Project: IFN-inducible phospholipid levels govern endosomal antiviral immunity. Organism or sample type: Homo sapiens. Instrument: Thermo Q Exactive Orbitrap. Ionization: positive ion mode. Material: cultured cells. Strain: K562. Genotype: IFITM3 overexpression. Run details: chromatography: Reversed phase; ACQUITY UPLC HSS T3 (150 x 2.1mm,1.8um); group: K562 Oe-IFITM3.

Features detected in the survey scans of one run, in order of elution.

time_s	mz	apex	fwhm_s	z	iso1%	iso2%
513	155.1753	8.4e3	23	-	-	-
513	225.1963	5.9e3	7	-	-	-
513	156.1021	7.6e3	9	-	-	-
513	266.1728	6.9e3	6	-	-	-
514	183.1938	7.7e3	7	-	-	-
514	295.2266	6.5e3	10	-	-	-
515	405.2998	1.1e4	12	-	-	-
515	157.0537	9.5e3	7	-	-	-
515	332.8939	8.5e3	5	-	-	-
516	141.1328	2.8e4	82	-	-	-
516	206.9697	6.3e3	5	-	-	-
517	227.2117	9.1e3	24	-	-	-
517	219.0404	7.4e3	9	-	-	-
517	205.1105	6.8e3	8	-	-	-
517	176.1645	6.4e3	7	-	-	-
517	185.0826	6.1e3	8	-	-	-
518	508.4576	2.5e4	4	-	-	-
518	235.2538	8.7e3	18	-	-	-
518	171.1128	6.0e3	12	-	-	-
518	263.1704	1.3e4	97	-	-	-
518	270.2429	8.0e3	8	-	-	-
518	227.1753	7.8e3	14	-	-	-
518	357.1469	7.4e3	11	-	-	-
518	447.3463	7.1e3	23	-	-	-
518	441.2607	6.5e3	9	-	-	-
518	230.1398	5.9e3	8	-	-	-
520	262.9816	3.4e4	352	-	-	-
520	449.3598	1.3e4	8	-	-	-
520	427.3781	1.2e4	11	-	-	-
520	451.3391	1.2e4	8	-	-	-
520	281.2951	1.0e4	8	-	-	-
520	418.9887	8.4e3	16	-	-	-
520	192.0068	7.8e3	20	-	-	-
520	160.0066	6.1e3	7	-	-	-
521	222.0399	8.9e3	16	-	-	-
522	902.5743	1.2e4	9	-	-	-
522	198.1984	1.1e4	12	-	-	-
522	182.0318	9.2e3	17	-	-	-
522	163.0754	9.2e3	89	-	-	-
522	907.5281	8.4e3	6	-	-	-
522	265.9559	7.6e3	16	-	-	-
523	329.3161	8.4e3	6	-	-	-
523	190.0121	8.2e3	17	-	-	-
524	248.0653	1.3e4	31	-	-	-
524	216.0909	8.2e3	11	-	-	-
525	464.4309	1.7e4	4	-	-	-
525	270.0017	7.9e3	9	-	-	-
525	155.1475	4.5e4	26	-	-	-
525	281.9520	3.7e4	111	-	-	-
525	132.1332	3.1e4	60	-	-	-
525	240.9755	2.6e4	85	-	-	-
525	158.0122	1.6e4	10	-	-	-
525	384.3341	1.4e4	139	-	-	-
525	127.1191	1.2e4	25	-	-	-
525	299.2582	9.6e3	19	-	-	-
525	285.9756	8.9e3	7	-	-	-
525	368.9336	8.6e3	7	-	-	-
525	216.9813	8.5e3	21	-	-	-
525	295.2266	7.4e3	7	-	-	-
527	312.3260	8.0e4	5	1	19	-
527	197.1938	9.4e3	18	-	-	-
527	363.2526	7.9e3	9	-	-	-
527	188.1434	1.0e4	30	-	-	-
527	398.3626	9.6e3	11	-	-	-
527	266.1729	8.8e3	9	-	-	-
527	199.0254	8.1e3	28	-	-	-
528	697.6576	7.2e4	4	1	46	-
528	136.7096	7.2e4	4	-	-	-
528	376.2974	7.0e4	4	1	23	-
528	455.2799	5.4e4	4	1	30	-
528	436.3094	4.9e4	4	-	-	-
528	454.2821	2.9e4	5	-	-	-
528	445.3013	2.6e4	4	-	-	-
528	398.3739	2.4e4	4	-	-	-
528	303.3049	2.1e4	4	-	-	-
528	496.3414	1.8e4	5	-	-	-
528	135.9412	1.7e4	4	-	-	-
528	282.2788	1.6e4	8	-	-	-
528	439.2840	1.6e4	4	-	-	-
528	239.2004	1.0e4	35	-	-	-
528	285.2253	9.0e3	26	-	-	-
528	257.2669	8.2e3	12	-	-	-
528	332.2910	7.2e3	14	-	-	-
528	263.2371	7.0e3	9	-	-	-
529	344.3499	1.8e4	4	-	-	-
529	520.4362	1.7e4	25	-	-	-
529	268.2632	1.6e4	6	-	-	-
529	254.2477	1.4e4	5	-	-	-
529	169.1773	1.4e4	41	-	-	-
529	204.0524	1.1e4	51	-	-	-
529	186.0795	9.9e3	53	-	-	-
529	394.2616	8.9e3	3	-	-	-
529	195.1381	7.5e3	25	-	-	-
529	235.2221	7.1e3	7	-	-	-
530	506.4206	2.5e4	11	-	-	-
530	155.1647	1.1e4	28	-	-	-
530	503.3769	1.0e4	10	-	-	-
530	304.9001	8.4e3	9	-	-	-
530	156.1020	8.0e3	7	-	-	-
531	441.2975	6.8e4	14	1	37	-
